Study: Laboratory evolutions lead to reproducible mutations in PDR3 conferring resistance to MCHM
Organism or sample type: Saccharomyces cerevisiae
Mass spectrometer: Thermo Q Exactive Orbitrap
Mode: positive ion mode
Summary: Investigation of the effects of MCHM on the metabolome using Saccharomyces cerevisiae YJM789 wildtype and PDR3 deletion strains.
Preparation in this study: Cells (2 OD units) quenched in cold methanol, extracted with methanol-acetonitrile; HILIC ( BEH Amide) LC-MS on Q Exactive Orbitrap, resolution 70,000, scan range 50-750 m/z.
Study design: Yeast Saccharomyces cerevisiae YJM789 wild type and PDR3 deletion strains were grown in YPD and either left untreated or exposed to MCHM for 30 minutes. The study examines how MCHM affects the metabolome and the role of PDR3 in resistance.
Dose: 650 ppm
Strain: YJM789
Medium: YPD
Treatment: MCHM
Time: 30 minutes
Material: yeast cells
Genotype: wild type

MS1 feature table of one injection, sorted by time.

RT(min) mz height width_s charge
2.36 522.187 8.6e5 3 -
2.36 288.679 7.0e5 4 2
2.36 448.203 4.5e5 4 -
2.36 632.266 3.2e5 4 -
2.36 533.221 2.8e5 3 -
2.36 387.199 2.6e5 3 -
2.36 686.311 2.6e5 3 -
2.36 226.155 2.5e5 4 -
2.36 374.167 2.5e5 4 -
2.36 681.321 2.0e5 4 -
2.36 341.165 2.0e5 4 -
2.36 277.115 1.9e5 3 -
2.36 367.190 1.7e5 4 -
2.36 284.438 1.6e5 4 -
2.36 376.146 1.3e5 9 -
2.36 199.133 8.0e4 9 -
2.38 640.294 1.7e6 4 2
2.38 652.300 9.8e5 4 2
2.38 620.252 9.8e5 3 -
2.38 412.144 4.4e5 3 -
2.38 560.232 4.3e5 4 -
2.38 590.242 3.2e5 3 -
2.38 252.663 3.0e5 3 -
2.38 400.183 3.0e5 4 -
2.38 477.718 2.7e5 3 -
2.38 318.054 2.7e5 4 -
2.38 238.155 2.6e5 3 -
2.38 61.039 2.4e5 5 -
2.38 602.242 2.3e5 6 -
2.39 453.720 1.4e6 4 2
2.39 303.146 1.1e6 3 -
2.39 399.193 1.0e6 6 2
2.39 662.275 5.8e5 4 -
2.39 321.141 4.8e5 3 -
2.39 405.685 4.7e5 3 -
2.39 249.674 3.2e5 5 -
2.39 532.754 3.0e5 3 -
2.39 464.711 2.9e5 4 -
2.39 410.184 1.6e5 3 -
2.39 142.027 8.9e4 13 -
2.40 547.269 1.1e6 3 2
2.40 319.645 6.3e5 3 -
2.40 441.702 6.0e5 4 -
2.40 448.168 6.0e5 4 -
2.40 115.069 5.6e5 4 -
2.40 394.194 5.3e5 2 -
2.40 135.582 5.2e5 3 -
2.40 219.134 4.8e5 4 1
2.40 610.781 4.3e5 4 -
2.40 213.124 3.6e5 3 -
2.40 191.626 3.3e5 6 -
2.40 136.584 3.1e5 3 -
2.40 107.066 3.0e5 3 -
2.40 102.079 2.8e5 3 -
2.40 93.069 2.2e5 3 -
2.40 259.130 2.1e5 3 -
2.40 431.188 1.8e5 5 -
2.40 127.039 1.6e5 26 -
2.40 240.098 1.2e5 3 -
2.40 127.087 1.0e5 6 -
2.40 200.973 8.8e4 4 -
2.40 165.983 8.3e4 7 -
2.42 287.077 1.1e6 3 -
2.42 469.715 1.0e6 3 2
2.42 402.199 7.1e5 3 -
2.42 235.671 6.3e5 5 2
2.42 197.092 5.4e5 4 -
2.42 201.148 5.2e5 5 -
2.42 586.272 5.0e5 3 -
2.42 212.140 5.0e5 3 -
2.42 173.202 3.7e5 10 -
2.42 336.229 3.0e5 3 -
2.42 310.168 2.4e5 3 -
2.42 214.228 1.8e5 6 -
2.42 112.051 1.7e5 13 -
2.42 261.037 1.7e5 15 -
2.42 233.145 1.5e5 3 -
2.42 401.287 1.5e5 4 -
2.42 583.325 1.2e5 4 -
2.42 110.017 1.0e5 22 -
2.42 471.220 7.8e4 6 -
2.43 434.196 9.0e5 4 2
2.43 505.731 7.9e5 4 2
2.43 168.082 5.7e5 4 -
2.43 558.253 5.1e5 3 -
2.43 229.658 3.8e5 5 -
2.43 335.156 3.7e5 3 -
2.43 204.137 2.3e5 4 -
2.43 201.991 1.8e5 26 -
2.43 234.957 1.7e5 24 -
2.43 234.947 1.4e5 25 -
2.43 138.495 1.2e5 21 -
2.43 382.245 1.1e5 4 -
2.43 98.072 8.9e4 11 -
2.43 225.987 8.5e4 4 -
2.44 188.074 2.1e6 4 -
2.44 182.093 1.7e6 3 -
2.44 247.140 1.6e6 3 -
2.44 89.507 1.4e6 31 -
2.44 169.097 1.4e6 4 -
2.44 374.689 8.0e5 3 2
2.44 83.059 7.8e5 22 -
2.44 215.655 7.5e5 5 2
2.44 124.074 4.7e5 4 -
2.44 373.281 4.4e5 4 -
2.44 279.128 4.2e5 3 -
2.44 242.666 4.2e5 4 -
2.44 170.064 3.9e5 5 -
2.44 245.125 3.3e5 3 -
2.44 392.185 2.9e5 4 -
2.44 152.071 2.7e5 3 -
2.44 144.587 2.5e5 2 -
2.44 224.988 2.5e5 7 -
2.44 182.962 1.8e5 7 -
2.44 221.994 1.5e5 7 -
2.44 132.050 1.5e5 4 -
2.44 243.027 1.4e5 14 -
2.44 84.067 1.4e5 6 -
2.44 225.016 1.3e5 13 -
2.44 234.178 1.3e5 24 -
2.44 126.055 1.1e5 16 -
2.44 114.559 1.0e5 10 -
2.46 447.184 2.1e6 3 -
2.46 436.691 1.5e6 3 2
2.46 133.561 8.6e5 6 -
2.46 95.084 8.1e5 3 -
2.46 132.555 8.0e5 4 -
2.46 170.093 7.3e5 5 -
2.46 252.133 7.0e5 6 -
2.46 112.041 6.5e5 3 -
2.46 496.762 5.0e5 3 -
2.46 203.140 4.9e5 2 -
2.46 359.193 2.2e5 3 -
2.46 533.254 1.7e5 6 -
2.46 183.989 1.3e5 29 -
2.47 70.066 1.9e6 3 -
2.47 98.985 1.8e6 54 -
2.47 140.011 1.4e6 53 -
2.47 228.663 1.3e6 3 -
2.47 461.717 8.0e5 6 2
2.47 334.180 6.2e5 3 -
2.47 184.619 6.0e5 4 -
2.47 618.780 5.5e5 5 -
2.47 258.661 4.7e5 4 -
2.47 695.379 4.5e5 5 2
2.47 222.650 4.1e5 4 -
2.47 259.140 4.0e5 5 -
2.47 364.172 3.9e5 3 -
2.47 271.177 2.9e5 4 -
2.47 171.993 2.5e5 18 -
2.47 204.124 2.2e5 3 -
2.48 134.058 1.8e6 3 -
2.48 244.658 1.4e6 4 -
2.48 266.109 1.3e6 3 -
2.48 194.140 1.2e6 4 -
2.48 193.132 1.1e6 3 -
2.48 241.658 1.0e6 2 -
2.48 230.661 9.3e5 3 -
2.48 359.265 8.5e5 4 -
2.48 257.173 8.2e5 3 -
2.48 170.603 7.8e5 3 -
2.48 131.574 7.6e5 3 -
2.48 251.666 7.5e5 3 -
2.48 251.653 6.6e5 4 -
2.48 279.187 6.1e5 2 -
2.48 131.102 5.8e5 6 -
2.48 294.181 5.6e5 3 -
2.48 273.168 5.2e5 6 -
2.48 212.121 4.8e5 5 -
2.48 127.123 4.8e5 5 -
2.48 261.650 4.7e5 3 -
2.48 262.140 4.2e5 3 -
2.48 138.582 4.1e5 4 -
2.48 266.160 4.0e5 6 -
2.48 212.134 3.9e5 3 -
2.48 123.080 3.9e5 4 -
2.48 249.140 2.8e5 3 -
2.48 631.331 2.7e5 3 -
2.48 192.598 2.3e5 4 -
2.48 258.169 2.2e5 3 -
2.48 196.121 2.2e5 3 -
2.50 253.130 1.9e6 4 -
2.50 208.647 1.9e6 4 -
2.50 263.174 1.6e6 4 -
2.50 163.595 1.4e6 4 -
2.50 107.600 1.4e6 3 -
2.50 221.643 1.3e6 3 -
2.50 147.594 1.3e6 3 -
2.50 301.669 1.2e6 4 2
2.50 60.056 1.1e6 3 -
2.50 172.121 1.1e6 3 -
2.50 237.650 1.1e6 3 -
2.50 347.168 9.2e5 3 -
2.50 81.521 9.1e5 16 -
2.50 121.603 8.7e5 2 -
2.50 146.129 8.4e5 3 -
2.50 185.129 8.2e5 3 -
2.50 220.629 8.2e5 3 -
2.50 201.639 8.0e5 4 -
2.50 72.081 6.5e5 20 -
2.50 227.655 6.4e5 3 -
2.50 199.114 6.2e5 2 -
2.50 120.081 6.0e5 6 -
2.50 145.577 6.0e5 5 -
2.50 82.053 5.6e5 6 -
2.50 178.059 5.4e5 6 -
2.50 186.124 4.9e5 4 -
2.50 243.656 4.6e5 5 -
2.50 86.073 3.7e5 3 -
2.50 176.563 3.5e5 6 -
2.50 290.146 3.2e5 4 -
2.50 256.002 3.0e5 3 -
2.50 326.182 2.8e5 6 -
2.50 199.606 2.6e5 6 -
2.50 136.056 2.6e5 4 -
2.50 90.009 1.5e5 13 -
2.51 86.076 2.0e6 5 -
2.51 523.343 2.0e6 2 -
2.51 168.077 1.7e6 6 -
2.51 207.640 1.5e6 7 2
2.51 59.049 1.3e6 3 -
2.51 106.087 1.2e6 4 -
2.51 88.562 1.2e6 5 -
2.51 166.121 9.8e5 7 -
2.51 447.198 8.4e5 4 -
2.51 74.024 8.1e5 9 -
2.51 214.051 7.9e5 6 -
2.51 65.560 7.9e5 6 -
2.51 157.108 7.8e5 5 -
2.51 345.250 5.3e5 3 -
2.51 371.213 4.5e5 3 -
2.51 292.198 3.5e5 4 -
2.51 85.077 3.1e5 3 -
2.51 414.271 3.0e5 7 -
2.51 111.056 2.8e5 18 -
2.51 205.113 2.2e5 4 -
2.51 366.182 1.9e5 3 -
2.51 243.102 1.7e5 44 -
2.52 345.225 1.6e6 5 1
2.52 86.097 9.2e5 11 -
2.52 109.076 8.7e5 6 -
2.52 73.064 7.7e5 5 -
2.52 97.069 6.6e5 4 -
2.52 87.080 6.5e5 5 -
2.52 95.061 5.8e5 5 -
2.52 229.652 5.7e5 5 -
2.52 202.079 5.0e5 3 -
2.52 275.044 3.8e5 6 -
2.52 444.220 3.2e5 5 -
2.52 131.129 3.1e5 3 -
2.52 114.103 2.2e5 4 -
2.54 175.131 1.8e6 6 -
2.54 230.621 1.7e6 4 2
2.54 307.083 1.4e6 7 2
2.54 205.073 9.2e5 4 -
2.54 263.635 8.6e5 5 2
2.54 115.589 6.7e5 3 -
2.54 419.192 3.5e5 4 -
2.54 171.006 2.0e5 11 -
2.55 257.161 1.8e6 4 2
2.55 450.251 1.7e6 5 2
2.55 128.077 1.3e6 4 -
2.55 209.127 8.6e5 7 -
2.55 408.198 8.1e5 4 2
2.55 653.373 5.8e5 3 -
2.55 179.626 4.1e5 6 -
2.55 212.116 3.1e5 4 -
2.55 223.653 2.9e5 5 -
2.55 152.584 2.5e5 4 -
2.55 237.158 2.5e5 12 -
2.56 314.674 1.2e6 6 -
2.56 317.219 9.5e5 5 -
2.56 51.560 7.9e5 5 -
2.56 391.186 7.9e5 3 -
2.56 114.595 7.4e5 3 -
2.56 249.619 5.3e5 3 -
2.56 127.069 5.3e5 5 -
2.56 192.106 5.2e5 6 -
2.56 236.642 4.4e5 10 -
2.56 247.038 4.4e5 6 -
2.56 347.138 3.5e5 3 -
2.56 115.586 3.5e5 4 -
2.56 547.400 3.3e5 16 -
2.56 447.227 3.1e5 6 -
2.56 231.065 2.6e5 3 -
2.56 417.245 2.5e5 3 -
2.56 272.092 2.1e5 4 -
2.56 389.250 1.9e5 3 -
2.56 128.082 1.7e5 8 -
2.56 112.076 1.7e5 3 -
2.56 63.045 1.5e5 7 -
2.58 72.073 1.9e6 5 -
2.58 101.108 1.2e6 5 -
2.58 223.626 8.3e5 4 -
2.58 92.586 6.6e5 5 -
2.58 201.627 6.4e5 15 -
2.58 131.084 4.3e5 5 -
2.58 82.066 2.3e5 5 -
2.58 55.055 2.2e5 6 -
2.58 103.579 1.9e5 5 -
2.58 124.040 1.9e5 42 -
2.59 181.126 1.4e6 10 2
2.59 195.603 1.4e6 4 -
2.59 134.094 5.8e5 5 -
2.59 100.592 5.4e5 6 -
2.59 156.587 5.0e5 4 -
2.59 390.198 4.5e5 3 -
2.59 361.245 4.1e5 7 -
2.59 170.093 3.3e5 4 -
2.59 162.076 3.1e5 22 -
2.59 171.113 3.1e5 6 -
2.59 568.837 2.8e5 4 2
2.59 189.124 2.2e5 8 -
2.59 312.167 2.0e5 5 -
2.59 265.171 1.7e5 4 -
2.59 150.059 1.6e5 10 -
2.60 137.598 1.8e6 4 -
2.60 238.609 1.7e6 3 2
2.60 250.153 1.6e6 6 2
2.60 137.091 1.1e6 3 -
2.60 222.645 8.5e5 9 -
2.60 499.299 5.2e5 6 -
2.60 472.707 4.7e5 6 2
2.60 195.129 4.2e5 10 -
2.60 230.642 3.3e5 7 -
2.60 243.146 2.6e5 10 -
2.60 234.178 2.0e5 4 -
2.60 157.097 2.0e5 5 -
2.60 223.640 1.8e5 8 -
2.60 94.546 1.5e5 4 -
2.62 224.606 1.6e6 4 -
2.62 447.068 8.4e5 7 -
2.62 121.069 6.9e5 6 -
2.62 338.183 5.5e5 3 -
2.62 169.595 4.7e5 6 -
2.62 200.632 4.3e5 7 -
2.62 114.055 4.2e5 20 -
2.62 324.060 3.9e5 7 -
2.62 241.130 3.5e5 6 -
2.62 724.379 3.4e5 4 2
2.62 224.038 3.2e5 8 -
2.62 402.246 1.9e5 8 -
2.62 178.071 1.5e5 8 -
2.62 138.995 1.3e5 6 -
2.63 308.687 1.9e6 4 2
2.63 202.598 1.1e6 4 -
2.63 331.209 1.0e6 5 -
2.63 231.601 6.8e5 6 -
2.63 272.640 5.9e5 3 -
2.63 253.117 4.7e5 4 -
2.63 178.600 4.1e5 11 -
2.63 124.016 2.8e5 8 -
2.63 573.817 2.5e5 3 -
2.63 283.140 2.3e5 6 -
2.63 268.176 1.8e5 10 -
2.63 356.193 1.6e5 4 -
2.63 117.103 1.4e5 4 -
2.63 149.024 1.4e5 6 -
2.64 144.108 1.7e6 6 -
2.64 411.235 1.0e6 4 2
2.64 124.096 9.9e5 3 -
2.64 528.315 7.5e5 6 1
2.64 117.139 7.1e5 6 -
2.64 143.100 7.0e5 5 -
2.64 343.185 6.1e5 3 -
2.64 123.088 5.9e5 4 -
2.64 416.196 5.4e5 4 -
2.64 389.239 4.2e5 10 -
2.64 230.630 3.0e5 11 -
2.64 176.105 2.8e5 6 -
2.64 261.037 1.9e5 10 -
2.64 444.282 1.7e5 6 -
2.64 239.149 1.5e5 9 -
2.64 138.495 1.3e5 3 -
2.66 264.661 1.7e6 6 2
2.66 292.625 1.3e6 3 -
2.66 249.145 1.1e6 6 2
2.66 301.667 9.4e5 4 2
2.66 160.084 8.2e5 7 -
2.66 556.321 7.2e5 6 1
2.66 310.177 6.9e5 6 -
2.66 242.562 6.3e5 4 -
2.66 295.160 3.1e5 7 -
2.66 724.410 2.9e5 3 -
2.66 136.076 2.4e5 10 -
2.66 280.656 2.3e5 3 -
2.66 403.231 2.3e5 14 -
2.66 335.644 2.0e5 3 -
2.66 256.176 1.8e5 8 -
2.66 272.161 1.7e5 6 -
2.66 281.155 1.6e5 5 -
2.67 717.890 1.6e6 4 2
2.67 319.162 9.4e5 5 -
2.67 155.592 9.1e5 6 -
2.67 223.635 6.7e5 7 -
2.67 209.637 6.2e5 8 -
2.67 553.765 5.2e5 3 -
2.67 337.198 5.0e5 3 -
2.67 202.119 4.8e5 18 -
2.67 236.648 4.7e5 10 -
